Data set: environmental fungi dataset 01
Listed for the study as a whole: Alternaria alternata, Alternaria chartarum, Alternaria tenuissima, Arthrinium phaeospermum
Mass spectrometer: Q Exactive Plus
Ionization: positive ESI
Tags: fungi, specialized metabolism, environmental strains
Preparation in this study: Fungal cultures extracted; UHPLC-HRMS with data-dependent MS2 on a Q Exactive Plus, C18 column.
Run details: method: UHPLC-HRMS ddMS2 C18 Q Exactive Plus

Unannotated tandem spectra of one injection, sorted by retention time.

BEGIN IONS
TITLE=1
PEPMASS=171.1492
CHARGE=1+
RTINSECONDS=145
171.149 100
89.072 59
72.045 52
83.086 15
55.055 10
97.101 3
144.966 2
148.019 2
126.956 2
69.071 2
97.008 2
107.086 1
53.940 1
72.081 1
END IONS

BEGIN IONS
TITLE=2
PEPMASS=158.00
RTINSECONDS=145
125.003 100
97.008 53
106.992 28
78.998 15
139.018 4
158.003 3
148.018 2
111.024 2
END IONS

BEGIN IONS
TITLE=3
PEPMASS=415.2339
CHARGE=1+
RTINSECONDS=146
70.066 100
415.234 88
302.150 50
183.149 12
86.097 11
188.070 11
205.098 8
211.144 6
286.084 6
END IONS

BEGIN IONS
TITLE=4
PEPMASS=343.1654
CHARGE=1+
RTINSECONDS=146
137.060 100
154.086 82
120.081 79
162.091 23
91.055 11
190.086 7
119.049 7
343.168 6
END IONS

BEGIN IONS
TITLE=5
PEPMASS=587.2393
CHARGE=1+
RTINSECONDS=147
587.238 100
365.150 50
95.050 33
67.055 24
459.194 18
477.165 7
176.071 3
162.055 3
174.055 3
70.066 2
350.128 2
65.039 2
452.156 2
327.949 2
518.317 2
189.078 2
79.071 2
85.047 2
59.930 1
END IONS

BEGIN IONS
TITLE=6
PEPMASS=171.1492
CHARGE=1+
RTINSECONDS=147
171.149 100
72.045 57
89.072 56
83.086 16
55.055 11
148.018 5
126.955 4
144.966 3
69.071 3
97.008 3
72.081 2
130.008 1
88.953 1
103.940 1
121.950 1
END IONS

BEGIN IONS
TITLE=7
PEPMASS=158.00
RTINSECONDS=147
125.003 100
97.008 49
106.992 27
78.998 14
139.018 5
158.003 3
148.019 2
END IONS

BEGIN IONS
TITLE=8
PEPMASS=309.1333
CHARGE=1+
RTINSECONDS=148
99.081 100
81.071 76
123.044 50
169.050 30
167.034 28
141.091 15
195.029 13
95.086 11
193.050 10
123.080 10
79.055 8
291.123 8
55.055 8
159.101 7
165.055 6
151.039 6
273.111 5
121.029 3
111.045 3
67.055 3
309.132 3
245.119 3
END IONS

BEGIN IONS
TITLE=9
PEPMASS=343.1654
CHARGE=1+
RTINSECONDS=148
137.060 100
120.081 76
154.086 70
162.091 22
91.054 11
190.086 8
343.165 6
119.049 6
END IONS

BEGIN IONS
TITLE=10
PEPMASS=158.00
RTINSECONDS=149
125.003 100
97.008 50
106.992 29
78.998 15
139.018 4
148.018 2
158.003 2
END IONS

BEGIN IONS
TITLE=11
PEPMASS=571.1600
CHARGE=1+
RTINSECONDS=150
286.083 100
271.060 28
243.065 27
571.160 9
END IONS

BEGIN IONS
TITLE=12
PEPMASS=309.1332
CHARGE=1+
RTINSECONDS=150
99.081 100
81.071 69
123.044 39
169.050 29
167.034 25
141.091 16
195.029 12
291.123 10
95.086 9
123.081 9
193.049 8
159.102 8
55.055 7
151.039 6
79.055 6
165.055 5
309.132 5
273.113 4
65.881 3
67.055 3
121.029 3
111.045 2
END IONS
